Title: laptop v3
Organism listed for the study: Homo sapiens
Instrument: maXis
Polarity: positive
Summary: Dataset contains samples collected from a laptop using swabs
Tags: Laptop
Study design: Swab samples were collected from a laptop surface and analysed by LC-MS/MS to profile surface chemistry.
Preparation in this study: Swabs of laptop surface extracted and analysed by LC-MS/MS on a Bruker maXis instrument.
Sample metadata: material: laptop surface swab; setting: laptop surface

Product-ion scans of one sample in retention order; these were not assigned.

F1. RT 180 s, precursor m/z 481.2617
mz <- c(122.0332, 122.0578, 133.0309, 137.0598, 156.1111, 166.0743, 167.0741, 179.0361, 191.1091, 194.0724, 211.0728, 215.0794, 222.0693, 239.0821, 239.1226, 251.1270, 265.0879, 267.1579, 283.1557, 297.1126, 355.0864, 481.2638)
RelativeIntensity <- c(3, 4, 3, 14, 2, 2, 4, 3, 2, 3, 3, 2, 2, 3, 3, 3, 3, 4, 5, 6, 3, 100)

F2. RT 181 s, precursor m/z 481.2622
mz <- c(123.0467, 137.0625, 139.0385, 165.0712, 175.1093, 181.0533, 191.1056, 191.8536, 193.0730, 205.0847, 250.0545, 251.0732, 251.1254, 265.0848, 266.0911, 267.1535, 271.0886, 271.1155, 285.1106, 463.1833, 479.2726, 481.2622)
RelativeIntensity <- c(7, 22, 8, 5, 7, 8, 8, 6, 7, 5, 5, 8, 6, 12, 8, 9, 8, 6, 6, 6, 7, 100)

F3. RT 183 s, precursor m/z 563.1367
mz <- c(69.0302, 107.0839, 123.0411, 161.0979, 167.0322, 167.0692, 181.0450, 201.0082, 203.0311, 220.0679, 267.1671, 277.0430, 281.1437, 295.1258, 307.1128, 321.1265, 323.0935, 323.1409, 340.0283, 356.1248, 365.0845, 561.1846)
RelativeIntensity <- c(29, 27, 37, 33, 36, 67, 31, 31, 36, 27, 39, 26, 47, 33, 32, 40, 26, 50, 28, 37, 100, 41)

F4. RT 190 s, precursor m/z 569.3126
mz <- c(102.0590, 125.0773, 145.1070, 181.0482, 199.0612, 227.1258, 234.1073, 251.1216, 267.1199, 281.1404, 307.1020, 307.1540, 308.1541, 309.1689, 323.1440, 326.2022, 339.1770, 353.1917, 389.0934, 401.1529, 431.9188, 569.3140)
RelativeIntensity <- c(14, 13, 13, 33, 19, 14, 14, 15, 16, 14, 16, 33, 20, 15, 28, 13, 18, 13, 14, 13, 14, 100)

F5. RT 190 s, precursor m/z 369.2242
mz <- c(113.9753, 120.0555, 147.0825, 148.0501, 149.0580, 150.0784, 151.0446, 158.0226, 165.0544, 170.0649, 173.0995, 182.9741, 194.1161, 218.1262, 219.1316, 236.1403, 237.1395, 304.1581, 349.1698, 351.2116, 367.2047, 369.2248)
RelativeIntensity <- c(10, 11, 11, 37, 22, 10, 10, 10, 14, 11, 12, 10, 10, 100, 13, 66, 19, 11, 14, 13, 45, 71)

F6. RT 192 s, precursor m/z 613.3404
mz <- c(149.0619, 150.0639, 151.0415, 163.0973, 167.0678, 181.0467, 205.0802, 249.1122, 267.1541, 283.0758, 303.0419, 307.1552, 310.1455, 325.1681, 351.1774, 353.2013, 365.1830, 367.1656, 369.2214, 370.2205, 611.3190, 613.3394)
RelativeIntensity <- c(2, 4, 3, 2, 4, 12, 3, 4, 4, 2, 4, 4, 3, 3, 5, 6, 3, 3, 3, 3, 4, 100)

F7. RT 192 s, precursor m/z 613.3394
mz <- c(145.1044, 172.9608, 181.0487, 189.0536, 205.0842, 265.9105, 267.1585, 268.1591, 303.0518, 305.7798, 309.1724, 323.1685, 335.1464, 343.0808, 351.1848, 353.1825, 365.1292, 367.1746, 367.2062, 368.2025, 369.2191, 613.3384)
RelativeIntensity <- c(4, 4, 23, 4, 4, 4, 9, 4, 4, 4, 4, 4, 5, 4, 7, 4, 7, 5, 5, 4, 5, 100)

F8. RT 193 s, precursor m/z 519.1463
mz <- c(137.0720, 139.0745, 150.0199, 151.0544, 153.0528, 177.0532, 179.0840, 181.0487, 181.0810, 182.9015, 206.1179, 223.0802, 248.1149, 267.1595, 279.1036, 279.1297, 323.1409, 325.0603, 365.0798, 384.2330, 517.2670, 519.1414)
RelativeIntensity <- c(14, 12, 14, 14, 12, 16, 15, 32, 13, 13, 12, 13, 13, 52, 17, 23, 12, 12, 12, 13, 13, 100)

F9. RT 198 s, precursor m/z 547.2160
mz <- c(116.0633, 123.0578, 137.0621, 142.0902, 148.0465, 151.0417, 152.0387, 155.1091, 167.0657, 174.0690, 236.0925, 243.2901, 267.1535, 282.0973, 283.1428, 305.1334, 307.1540, 317.1364, 324.0880, 397.1725, 422.1187, 547.2167)
RelativeIntensity <- c(10, 9, 21, 10, 10, 13, 11, 9, 17, 13, 10, 10, 32, 11, 11, 12, 12, 15, 12, 10, 13, 100)

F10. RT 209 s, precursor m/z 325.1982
mz <- c(91.0621, 95.0500, 105.0722, 112.9945, 120.0494, 123.0220, 128.9137, 129.0707, 157.0953, 165.0628, 176.1398, 180.1314, 181.0486, 183.0603, 192.0603, 218.1097, 257.0235, 267.9900, 270.0840, 323.1408, 323.1810, 325.1986)
RelativeIntensity <- c(15, 14, 21, 16, 15, 14, 16, 15, 14, 14, 24, 24, 23, 18, 16, 20, 14, 15, 16, 21, 35, 100)

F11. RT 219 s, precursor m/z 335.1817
mz <- c(96.9379, 119.0745, 121.0603, 122.0359, 135.1026, 145.1045, 171.0831, 174.0873, 176.0633, 183.0723, 185.0891, 185.1270, 189.0546, 189.9963, 196.1105, 211.1495, 240.0719, 241.0846, 296.1964, 313.2103, 333.1656, 335.1842)
RelativeIntensity <- c(13, 13, 14, 14, 15, 13, 15, 14, 13, 18, 14, 16, 13, 13, 21, 13, 13, 14, 13, 13, 27, 100)

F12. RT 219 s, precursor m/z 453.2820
mz <- c(107.0917, 135.0865, 147.0416, 150.0492, 155.1140, 168.0715, 184.1084, 189.0655, 192.1044, 199.2222, 210.1199, 237.0803, 245.1122, 259.1319, 261.0914, 267.1183, 349.2130, 395.2604, 435.2703, 436.2778, 451.2607, 453.2823)
RelativeIntensity <- c(8, 8, 10, 8, 8, 8, 9, 8, 8, 8, 8, 11, 10, 9, 8, 11, 8, 8, 19, 10, 45, 100)

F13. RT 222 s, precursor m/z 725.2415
mz <- c(107.0490, 117.0671, 155.0834, 161.0983, 165.0638, 167.0707, 171.1137, 181.0483, 183.1154, 203.1087, 207.0626, 207.1157, 237.1478, 247.1379, 305.1406, 323.1454, 353.1301, 365.1529, 383.1470, 395.2151, 695.2485, 725.2398)
RelativeIntensity <- c(11, 11, 10, 9, 10, 20, 10, 21, 12, 10, 11, 12, 10, 10, 10, 10, 11, 12, 11, 10, 13, 100)

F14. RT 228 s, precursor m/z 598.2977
mz <- c(107.0506, 124.9978, 133.0655, 147.0798, 165.0761, 167.0697, 184.0729, 185.0745, 185.1380, 187.0831, 188.0853, 193.0888, 195.1077, 201.0565, 210.0825, 239.0840, 267.1508, 307.1686, 339.1250, 595.3627, 596.3452, 598.2918)
RelativeIntensity <- c(8, 16, 5, 6, 6, 12, 100, 6, 5, 6, 6, 5, 5, 6, 5, 5, 5, 5, 5, 10, 7, 7)

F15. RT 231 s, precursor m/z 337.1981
mz <- c(105.0722, 112.9924, 117.0680, 120.0894, 121.0384, 126.1025, 134.0807, 164.1121, 174.0846, 182.0391, 185.0323, 195.1050, 215.0924, 222.0924, 222.1220, 239.0992, 265.1330, 277.1824, 319.1900, 332.3829, 335.1847, 337.1971)
RelativeIntensity <- c(12, 12, 12, 11, 12, 12, 12, 12, 11, 11, 12, 11, 13, 12, 12, 11, 11, 12, 18, 12, 26, 100)

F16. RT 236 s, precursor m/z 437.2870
mz <- c(128.0842, 133.0997, 135.0425, 147.0922, 150.0250, 153.0480, 175.1094, 183.1248, 209.1122, 222.1131, 239.0316, 265.0747, 265.1373, 283.1295, 314.3480, 320.1516, 349.2311, 378.2229, 419.2710, 435.2360, 435.2690, 437.2881)
RelativeIntensity <- c(5, 5, 7, 5, 5, 5, 5, 5, 9, 5, 5, 5, 5, 5, 5, 8, 7, 8, 15, 19, 20, 100)

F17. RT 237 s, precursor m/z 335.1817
mz <- c(91.0583, 107.0550, 109.0306, 111.0226, 116.0503, 120.0821, 123.0468, 143.0636, 147.0801, 153.1365, 164.0739, 167.0789, 189.0764, 193.0620, 205.1314, 213.1283, 233.1226, 236.1809, 237.1101, 333.1604, 333.2172, 335.1816)
RelativeIntensity <- c(7, 8, 8, 8, 7, 7, 8, 8, 10, 7, 9, 9, 8, 8, 10, 7, 8, 8, 12, 10, 7, 100)

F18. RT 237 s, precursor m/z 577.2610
mz <- c(111.0456, 124.9973, 153.0538, 161.0618, 165.0493, 167.0684, 184.0726, 234.0831, 235.0973, 277.1327, 279.1484, 321.1335, 323.1829, 335.1872, 351.2161, 352.2156, 411.7083, 421.2408, 561.3290, 575.2661, 575.3118, 577.2607)
RelativeIntensity <- c(16, 18, 26, 24, 20, 30, 24, 18, 27, 22, 18, 19, 16, 18, 22, 17, 17, 19, 17, 25, 19, 100)

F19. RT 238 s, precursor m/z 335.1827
mz <- c(51.0699, 116.0663, 121.0690, 123.0888, 129.0656, 131.0743, 137.0616, 147.0945, 152.9348, 161.0948, 167.0957, 168.0894, 187.0556, 195.0953, 211.0720, 211.1009, 214.1135, 217.0820, 233.1256, 261.1073, 295.0235, 335.1835)
RelativeIntensity <- c(8, 7, 7, 7, 14, 7, 19, 7, 7, 7, 7, 7, 7, 7, 7, 7, 7, 8, 7, 7, 8, 100)

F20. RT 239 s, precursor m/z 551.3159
mz <- c(125.0987, 168.1023, 179.0733, 181.0472, 184.0767, 209.1223, 217.0865, 225.1312, 237.1177, 263.0679, 273.1052, 307.1532, 333.1693, 335.1835, 381.1806, 393.2057, 436.2540, 489.1688, 491.2575, 548.3224, 549.3005, 551.3156)
RelativeIntensity <- c(15, 19, 15, 29, 15, 17, 19, 19, 15, 17, 15, 16, 17, 47, 16, 14, 19, 16, 14, 16, 60, 100)

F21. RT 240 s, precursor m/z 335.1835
mz <- c(93.0674, 122.0314, 123.0153, 129.0649, 136.0217, 147.1234, 151.0397, 155.0866, 163.1428, 172.0886, 175.1066, 181.0880, 183.1220, 191.0776, 191.1094, 239.0683, 258.2361, 277.1401, 277.1824, 302.1083, 333.1646, 335.1873)
RelativeIntensity <- c(9, 9, 9, 15, 10, 10, 17, 10, 9, 10, 11, 12, 9, 9, 10, 9, 9, 9, 16, 12, 11, 100)

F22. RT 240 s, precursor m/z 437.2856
mz <- c(126.9478, 135.0794, 151.0446, 161.0931, 166.0856, 209.0085, 223.1402, 235.1001, 245.1450, 275.2950, 279.1508, 281.1725, 296.2543, 303.9534, 335.1797, 345.2035, 347.2089, 419.2728, 420.2812, 435.2385, 435.2686, 437.2878)
RelativeIntensity <- c(5, 5, 5, 6, 5, 5, 5, 5, 5, 5, 6, 5, 5, 5, 5, 6, 6, 17, 5, 23, 25, 100)

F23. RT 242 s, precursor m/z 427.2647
mz <- c(97.0142, 108.0279, 109.0707, 111.0812, 119.0883, 121.8712, 124.0830, 131.0857, 147.0391, 165.0892, 173.1063, 176.0467, 177.0495, 182.0447, 203.1482, 245.1429, 296.1655, 327.1899, 350.1165, 351.2047, 425.2091, 427.2704)
RelativeIntensity <- c(14, 14, 15, 14, 14, 14, 14, 24, 17, 15, 14, 24, 13, 15, 14, 16, 16, 14, 14, 13, 19, 100)

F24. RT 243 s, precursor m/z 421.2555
mz <- c(123.0430, 139.0441, 143.1040, 145.0948, 148.0773, 154.0656, 167.0650, 191.1420, 191.1794, 197.1254, 212.0845, 221.0533, 223.1342, 227.1168, 234.0709, 251.1644, 255.0844, 267.2093, 321.1658, 419.1916, 419.2397, 421.2536)
RelativeIntensity <- c(14, 11, 12, 18, 11, 11, 11, 11, 11, 11, 11, 13, 11, 11, 12, 13, 12, 14, 12, 11, 25, 100)

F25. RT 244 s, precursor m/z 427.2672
mz <- c(80.8849, 90.0365, 98.0668, 109.0970, 110.0315, 120.0602, 149.0618, 153.1020, 154.0803, 165.0609, 165.0993, 169.0524, 170.0908, 187.0719, 187.1072, 227.0597, 273.0428, 282.0869, 347.2027, 350.2204, 425.2155, 427.2661)
RelativeIntensity <- c(11, 9, 9, 10, 9, 10, 10, 9, 9, 8, 10, 10, 8, 12, 9, 12, 15, 9, 9, 8, 25, 100)

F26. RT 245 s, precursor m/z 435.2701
mz <- c(120.0361, 121.0426, 121.0689, 122.0752, 151.0664, 165.0685, 181.0497, 184.1269, 199.1600, 217.1061, 236.9421, 251.1731, 266.1567, 321.1602, 335.1820, 417.2664, 418.2959, 419.2371, 419.2758, 433.2133, 433.2571, 435.2707)
RelativeIntensity <- c(4, 5, 4, 4, 4, 4, 5, 4, 4, 5, 4, 6, 4, 5, 10, 9, 4, 6, 9, 7, 17, 100)

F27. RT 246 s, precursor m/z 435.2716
mz <- c(62.8851, 121.0623, 123.0453, 125.0581, 128.0614, 131.0946, 136.0772, 166.0638, 177.1120, 189.1417, 233.1163, 238.1588, 246.1171, 251.1296, 375.2216, 377.2327, 414.9377, 418.2570, 419.2726, 433.2245, 433.2564, 435.2686)
RelativeIntensity <- c(4, 4, 8, 4, 4, 4, 4, 4, 5, 4, 4, 4, 5, 10, 5, 5, 4, 4, 9, 7, 10, 100)

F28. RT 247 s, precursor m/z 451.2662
mz <- c(109.0678, 123.0814, 165.2013, 179.1072, 191.1009, 227.1044, 227.1284, 245.1426, 249.1482, 251.1209, 291.1641, 292.1600, 309.1620, 317.1767, 335.1849, 336.1824, 349.1961, 377.1854, 393.2182, 433.2599, 449.2492, 451.2632)
RelativeIntensity <- c(9, 14, 9, 14, 9, 10, 13, 9, 12, 13, 18, 14, 16, 12, 100, 37, 10, 13, 17, 16, 40, 75)

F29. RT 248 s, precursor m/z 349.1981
mz <- c(96.0821, 97.0661, 101.8641, 115.0669, 123.0263, 131.0833, 139.0787, 160.0713, 163.0716, 177.0221, 189.1418, 193.0313, 205.1368, 210.1138, 210.1570, 223.1483, 251.1232, 258.1497, 282.3005, 286.0449, 332.1854, 349.1973)
RelativeIntensity <- c(10, 10, 10, 11, 12, 10, 10, 10, 11, 11, 10, 13, 10, 12, 11, 11, 18, 10, 11, 10, 15, 100)

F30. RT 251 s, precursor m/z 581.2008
mz <- c(127.1116, 151.0405, 152.0491, 153.0541, 167.0730, 175.0384, 179.0695, 199.0763, 199.1464, 207.0898, 231.1292, 262.1046, 270.0874, 292.1488, 323.0880, 343.1776, 379.2124, 422.2496, 465.2746, 561.3423, 578.3354, 579.3507)
RelativeIntensity <- c(19, 20, 18, 21, 19, 17, 17, 20, 17, 16, 16, 16, 17, 17, 34, 19, 25, 16, 36, 22, 19, 100)

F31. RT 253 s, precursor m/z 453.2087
mz <- c(103.0396, 121.1086, 143.9523, 167.1117, 169.0837, 216.0677, 225.0689, 251.1205, 255.1398, 260.1703, 261.0998, 276.1506, 278.2132, 291.1524, 309.1573, 335.1835, 351.2228, 395.2385, 433.2536, 434.2618, 451.2693, 453.2099)
RelativeIntensity <- c(10, 11, 10, 16, 11, 10, 10, 24, 10, 11, 17, 10, 11, 15, 15, 17, 14, 11, 22, 11, 33, 100)

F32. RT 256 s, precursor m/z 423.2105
mz <- c(95.0463, 107.0836, 109.0643, 153.0913, 159.0947, 161.1177, 170.0731, 177.0518, 194.0918, 196.1081, 203.1345, 205.0822, 223.0985, 226.1683, 233.2871, 261.1081, 351.1887, 375.2094, 420.2420, 420.2538, 421.2588, 423.2101)
RelativeIntensity <- c(15, 23, 16, 23, 14, 14, 14, 13, 13, 15, 13, 14, 13, 13, 14, 19, 59, 22, 16, 17, 61, 100)

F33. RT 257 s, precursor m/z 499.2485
mz <- c(121.0426, 136.0522, 137.0724, 137.9351, 141.0871, 144.0805, 157.0984, 175.1071, 181.0609, 183.0964, 233.1808, 259.1356, 261.1098, 262.1110, 263.1131, 263.1652, 299.1544, 337.1952, 454.3127, 481.2636, 497.2343, 499.2485)
RelativeIntensity <- c(8, 4, 5, 4, 4, 4, 4, 5, 4, 4, 4, 6, 100, 15, 5, 5, 5, 6, 4, 4, 6, 10)

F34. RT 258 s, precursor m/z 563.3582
mz <- c(109.0653, 127.8640, 163.0671, 167.0719, 177.0882, 193.1222, 221.1087, 227.1682, 241.1241, 251.1253, 291.2078, 296.1046, 327.1151, 349.1554, 365.1207, 365.2302, 379.2063, 449.2820, 543.3397, 547.3658, 561.3441, 563.3531)
RelativeIntensity <- c(9, 9, 13, 13, 10, 11, 10, 9, 9, 11, 9, 12, 9, 10, 10, 11, 9, 9, 10, 9, 38, 100)

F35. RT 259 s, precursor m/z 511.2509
mz <- c(122.0953, 129.0222, 143.0865, 147.1153, 151.0399, 163.1252, 167.0701, 168.0793, 184.0707, 211.0988, 249.1750, 261.1140, 265.1104, 267.1590, 268.1236, 275.1583, 311.8815, 508.6942, 509.2332, 509.2668, 509.3099, 511.2519)
RelativeIntensity <- c(11, 11, 11, 13, 12, 10, 12, 10, 14, 10, 10, 12, 10, 12, 15, 15, 12, 12, 20, 19, 28, 100)

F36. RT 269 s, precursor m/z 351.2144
mz <- c(95.0520, 105.0642, 108.0363, 114.0710, 121.0254, 133.0695, 151.0791, 156.0976, 157.0669, 167.1166, 191.0642, 193.1451, 195.0345, 203.0505, 209.0520, 215.1509, 222.1104, 264.1595, 333.2039, 349.2023, 349.2505, 351.2152)
RelativeIntensity <- c(10, 11, 9, 10, 11, 14, 12, 13, 11, 11, 10, 22, 10, 12, 12, 10, 10, 10, 15, 22, 11, 100)

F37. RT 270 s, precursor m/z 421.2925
mz <- c(119.0830, 121.0430, 143.0829, 147.1165, 156.1008, 161.0520, 194.1192, 199.1579, 223.0865, 229.1024, 237.1112, 263.0942, 266.1511, 269.1179, 277.0868, 361.2277, 402.2841, 403.2809, 404.3062, 419.2442, 419.3253, 421.2919)
RelativeIntensity <- c(9, 11, 9, 10, 11, 9, 9, 10, 9, 9, 13, 9, 9, 9, 12, 12, 12, 29, 11, 30, 10, 100)

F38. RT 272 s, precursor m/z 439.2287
mz <- c(107.0486, 133.0581, 141.0114, 147.1165, 148.0780, 167.1037, 169.0915, 178.0798, 211.0952, 224.1540, 259.1034, 273.0664, 278.2133, 307.1429, 318.1728, 331.0106, 347.1837, 404.2534, 436.2733, 437.2159, 437.2869, 439.2347)
RelativeIntensity <- c(14, 14, 17, 25, 15, 15, 15, 15, 36, 15, 16, 16, 15, 15, 16, 15, 16, 22, 63, 21, 30, 100)

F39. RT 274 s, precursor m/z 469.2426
mz <- c(137.0931, 165.0867, 169.1095, 171.0285, 194.1411, 207.1099, 219.0880, 225.1174, 227.0827, 270.1494, 274.1219, 299.1539, 300.1552, 305.1891, 349.1722, 375.2241, 395.2091, 417.2141, 424.3033, 429.3070, 467.2498, 469.2377)
RelativeIntensity <- c(12, 11, 11, 11, 14, 12, 12, 15, 11, 15, 12, 12, 11, 14, 11, 11, 12, 12, 11, 12, 25, 100)

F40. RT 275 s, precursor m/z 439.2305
mz <- c(92.9946, 105.0730, 107.0902, 135.0817, 141.0931, 152.9177, 163.1023, 174.1004, 177.1296, 205.1104, 211.0920, 271.2094, 316.7218, 342.2692, 378.2364, 415.2019, 431.2085, 436.2730, 437.2181, 437.2372, 437.2652, 439.2277)
RelativeIntensity <- c(12, 21, 13, 14, 13, 14, 14, 15, 14, 15, 21, 13, 16, 13, 13, 12, 13, 100, 18, 15, 25, 70)

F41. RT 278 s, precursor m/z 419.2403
mz <- c(131.0995, 156.0343, 171.1046, 188.0934, 193.0593, 227.1295, 228.1352, 229.1420, 231.1008, 233.1150, 251.0179, 258.2237, 261.1114, 303.1674, 319.1565, 349.1946, 358.1359, 361.2310, 401.2600, 417.2272, 417.2651, 419.2415)
RelativeIntensity <- c(6, 6, 23, 6, 7, 21, 7, 10, 6, 13, 6, 6, 6, 10, 7, 7, 6, 10, 8, 12, 19, 100)

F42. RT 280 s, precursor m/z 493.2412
mz <- c(109.1045, 123.0884, 135.0803, 149.1009, 167.0710, 170.1689, 173.1494, 181.1271, 191.1000, 210.1259, 213.0067, 233.1260, 249.1107, 267.1237, 267.1607, 284.0849, 305.1378, 306.1435, 333.1723, 333.2213, 491.3014, 493.2400)
RelativeIntensity <- c(11, 11, 9, 12, 9, 9, 10, 13, 10, 10, 9, 9, 41, 15, 10, 10, 37, 12, 10, 9, 23, 100)

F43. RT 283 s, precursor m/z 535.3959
mz <- c(124.9990, 133.1030, 184.0737, 193.1169, 208.1049, 218.0188, 249.1512, 251.1188, 305.1741, 320.1533, 349.2047, 351.2159, 365.1354, 377.1865, 379.2024, 393.2249, 449.2781, 515.3190, 519.3310, 533.3058, 533.3713, 535.3947)
RelativeIntensity <- c(26, 20, 67, 41, 24, 23, 27, 27, 24, 20, 20, 22, 20, 20, 23, 31, 20, 25, 21, 74, 75, 100)

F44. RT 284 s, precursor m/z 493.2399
mz <- c(109.0637, 109.0970, 119.0882, 131.0879, 135.0817, 153.0882, 167.0726, 203.0801, 215.1418, 221.1104, 249.1087, 251.1345, 251.1593, 269.1802, 283.1500, 292.1920, 292.7429, 334.2014, 490.3119, 491.3000, 491.3119, 493.2389)
RelativeIntensity <- c(6, 9, 6, 5, 5, 4, 4, 4, 4, 4, 5, 5, 4, 4, 4, 5, 4, 5, 4, 4, 11, 100)

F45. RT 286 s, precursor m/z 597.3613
mz <- c(105.0719, 109.0640, 166.0617, 171.1042, 189.1313, 251.1218, 267.1170, 300.1524, 305.1617, 309.1660, 335.2168, 353.2277, 379.2129, 409.2584, 439.2254, 561.3298, 577.3209, 579.3510, 580.3405, 594.3373, 595.3411, 597.3586)
RelativeIntensity <- c(4, 5, 4, 4, 4, 4, 4, 4, 4, 4, 4, 8, 4, 4, 5, 4, 3, 6, 4, 3, 9, 100)

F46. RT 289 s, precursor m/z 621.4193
mz <- c(181.0828, 191.1098, 231.1352, 233.0779, 278.1831, 279.1300, 291.1820, 305.1693, 306.1243, 307.1566, 333.2017, 337.1074, 349.1930, 351.2158, 353.1519, 375.2125, 393.2480, 521.3205, 521.3493, 601.3682, 603.3564, 619.3788)
RelativeIntensity <- c(18, 14, 17, 20, 15, 22, 15, 17, 19, 15, 17, 16, 13, 14, 18, 14, 15, 15, 15, 15, 13, 100)

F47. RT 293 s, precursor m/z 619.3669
mz <- c(129.8638, 149.0967, 159.0769, 195.1010, 222.1221, 223.1338, 227.1295, 245.1363, 277.1182, 313.1400, 319.1903, 320.1951, 335.2221, 349.1722, 349.2010, 361.1971, 377.1796, 422.2484, 431.2646, 600.3602, 601.3582, 617.3658)
RelativeIntensity <- c(43, 46, 78, 48, 57, 49, 38, 44, 58, 40, 55, 53, 39, 49, 43, 88, 37, 43, 39, 41, 40, 100)

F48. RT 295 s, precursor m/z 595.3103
mz <- c(159.1223, 171.1050, 173.9879, 193.1224, 195.0968, 209.0782, 225.1149, 227.1293, 265.1333, 351.1849, 351.2121, 377.1990, 405.2150, 407.2056, 409.2621, 435.1932, 435.2914, 592.3301, 592.4316, 593.3439, 593.4001, 595.3138)
RelativeIntensity <- c(30, 36, 30, 75, 34, 44, 31, 50, 33, 34, 47, 34, 36, 54, 36, 30, 47, 48, 30, 65, 36, 100)

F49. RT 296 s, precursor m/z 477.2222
mz <- c(165.0550, 175.0518, 200.1498, 224.1644, 233.1504, 291.1569, 311.1918, 317.1714, 333.1830, 334.1828, 335.2138, 361.1570, 385.2168, 389.2134, 405.1962, 406.2056, 407.2060, 433.2359, 470.5099, 475.2685, 475.3001, 477.2224)
RelativeIntensity <- c(17, 14, 12, 18, 13, 16, 13, 21, 21, 13, 18, 13, 14, 25, 72, 42, 18, 30, 13, 23, 52, 100)

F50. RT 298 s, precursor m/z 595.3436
mz <- c(195.1010, 204.0648, 211.0944, 233.0772, 279.1559, 290.1557, 351.1833, 351.2163, 352.2159, 353.2231, 389.2349, 407.2357, 408.2457, 409.2509, 451.2400, 477.2477, 503.7146, 547.3633, 592.4284, 593.3332, 593.4574, 595.3452)
RelativeIntensity <- c(10, 10, 21, 11, 13, 12, 16, 40, 13, 12, 12, 12, 11, 11, 11, 10, 10, 11, 15, 46, 13, 100)

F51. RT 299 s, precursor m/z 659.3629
mz <- c(121.1024, 125.0951, 145.0991, 149.0958, 157.0976, 163.1099, 171.1005, 191.1038, 227.1278, 229.1352, 233.0923, 245.1383, 265.1431, 281.1428, 361.2156, 363.1936, 397.2135, 407.2403, 435.2423, 439.2378, 471.2613, 587.3363)
RelativeIntensity <- c(34, 33, 38, 21, 22, 44, 21, 35, 100, 28, 23, 21, 32, 23, 24, 24, 29, 26, 23, 23, 21, 23)

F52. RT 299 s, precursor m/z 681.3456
mz <- c(66.0318, 165.0928, 184.0734, 211.0949, 229.1412, 315.1559, 325.1609, 337.2269, 343.1969, 365.1331, 365.2077, 380.2143, 424.2427, 437.2155, 493.2413, 494.2400, 503.2728, 563.3522, 678.4293, 679.3358, 679.4586, 681.3455)
RelativeIntensity <- c(20, 22, 29, 20, 21, 22, 20, 28, 28, 32, 20, 22, 19, 34, 30, 21, 20, 20, 24, 61, 86, 100)

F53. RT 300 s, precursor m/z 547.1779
mz <- c(107.0823, 125.0945, 145.1029, 153.0905, 163.1139, 193.1207, 267.1577, 283.0967, 301.1119, 321.2072, 333.2030, 347.2074, 380.2250, 429.2660, 431.2749, 487.3029, 489.3176, 491.2878, 527.3328, 531.3422, 545.3456, 547.1721)
RelativeIntensity <- c(20, 18, 19, 18, 18, 21, 17, 19, 21, 19, 21, 18, 17, 35, 31, 19, 32, 19, 17, 23, 100, 25)

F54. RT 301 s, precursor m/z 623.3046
mz <- c(98.0651, 105.0703, 123.0863, 209.0766, 211.0946, 220.1115, 287.1566, 307.2097, 335.2132, 358.6670, 381.2110, 435.2025, 436.2817, 437.2043, 493.2508, 606.3478, 620.3766, 620.3954, 620.4091, 621.3423, 621.3909, 623.3025)
RelativeIntensity <- c(12, 13, 11, 33, 22, 17, 12, 12, 12, 11, 14, 27, 12, 17, 13, 17, 18, 25, 24, 32, 30, 100)

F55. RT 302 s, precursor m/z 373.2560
mz <- c(95.0876, 103.0558, 109.0804, 111.1190, 145.0613, 211.2022, 233.1955, 268.2631, 269.2680, 270.2700, 281.0793, 373.2554)
RelativeIntensity <- c(3, 2, 2, 2, 2, 6, 3, 100, 26, 6, 2, 78)

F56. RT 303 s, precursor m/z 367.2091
mz <- c(93.0769, 95.0460, 120.0972, 123.0748, 130.0359, 131.0537, 131.0833, 159.1092, 163.1173, 179.0892, 190.9648, 223.2048, 228.0976, 247.0978, 261.2325, 268.2646, 269.2695, 287.1592, 311.0212, 348.2062, 349.2497, 367.2096)
RelativeIntensity <- c(14, 11, 12, 12, 13, 11, 12, 11, 12, 14, 12, 12, 12, 13, 12, 100, 13, 11, 12, 12, 13, 72)

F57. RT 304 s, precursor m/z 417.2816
mz <- c(63.0619, 95.0828, 109.0658, 110.0732, 124.9949, 131.0833, 161.1323, 185.1538, 196.0629, 205.1283, 243.1375, 249.1903, 274.1314, 279.1487, 303.1356, 332.1577, 355.9034, 356.1736, 368.1924, 411.2117, 415.2490, 417.2817)
RelativeIntensity <- c(7, 7, 7, 8, 9, 9, 7, 7, 7, 7, 8, 9, 7, 9, 7, 7, 9, 7, 7, 7, 15, 100)

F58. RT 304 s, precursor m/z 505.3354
mz <- c(119.0832, 121.0645, 155.1054, 161.0919, 165.0886, 236.1012, 277.1794, 282.8889, 302.2085, 317.1720, 318.1728, 319.1963, 333.2005, 346.1997, 349.1913, 351.2035, 485.3206, 487.3337, 488.3467, 502.3225, 503.3310, 505.3421)
RelativeIntensity <- c(4, 3, 4, 4, 8, 4, 8, 4, 4, 24, 9, 4, 4, 4, 4, 4, 8, 7, 5, 4, 22, 100)

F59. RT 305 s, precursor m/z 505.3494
mz <- c(80.0608, 95.0809, 107.0751, 145.0979, 149.0941, 159.1156, 175.0724, 181.1067, 208.1068, 227.0537, 260.7860, 266.1796, 317.1713, 318.1829, 337.2013, 425.3356, 445.2998, 485.2946, 485.3257, 487.3323, 503.3322, 505.3441)
RelativeIntensity <- c(7, 7, 7, 9, 10, 9, 7, 7, 6, 7, 6, 6, 8, 9, 7, 10, 8, 7, 9, 13, 77, 100)

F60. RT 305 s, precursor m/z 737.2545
mz <- c(125.0928, 184.0762, 199.1378, 220.1524, 221.0828, 227.0687, 233.0253, 349.1325, 353.2274, 377.2255, 409.2383, 423.2379, 435.2891, 494.2616, 543.2012, 544.1921, 676.3193, 733.4587, 734.4650, 735.4005, 735.4749, 737.2540)
RelativeIntensity <- c(13, 12, 10, 10, 9, 9, 8, 9, 13, 10, 13, 14, 9, 9, 12, 10, 11, 11, 10, 14, 18, 100)

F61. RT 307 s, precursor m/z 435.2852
mz <- c(95.0538, 111.0603, 121.0388, 124.0165, 125.1018, 131.0925, 149.0643, 150.0735, 152.1415, 163.1099, 167.0425, 177.0923, 190.1525, 200.1465, 201.0506, 243.2079, 249.1417, 311.1933, 417.2746, 418.2790, 419.2747, 433.2523)
RelativeIntensity <- c(10, 10, 100, 11, 13, 11, 10, 12, 11, 15, 15, 11, 11, 11, 10, 12, 10, 11, 75, 22, 13, 15)

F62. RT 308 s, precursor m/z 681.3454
mz <- c(107.0861, 135.1211, 149.0983, 171.1038, 181.1211, 191.1029, 193.0951, 193.1282, 211.0931, 213.1523, 263.1700, 267.1170, 268.1192, 305.1378, 335.2221, 397.2210, 437.2177, 491.2337, 493.2441, 494.2442, 679.3491, 681.3466)
RelativeIntensity <- c(11, 10, 12, 11, 10, 18, 9, 9, 10, 9, 11, 12, 11, 11, 9, 12, 22, 10, 40, 13, 11, 100)

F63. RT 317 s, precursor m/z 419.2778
mz <- c(57.9403, 105.0335, 129.0550, 177.1256, 195.0788, 197.0222, 202.0728, 225.1643, 249.1060, 249.9824, 262.3140, 274.2109, 300.2280, 315.1455, 320.2600, 371.2711, 401.2685, 403.2829, 412.4836, 416.2050, 417.2538, 419.2758)
RelativeIntensity <- c(3, 7, 3, 4, 4, 3, 4, 4, 3, 3, 3, 4, 3, 4, 3, 4, 5, 4, 4, 4, 6, 100)
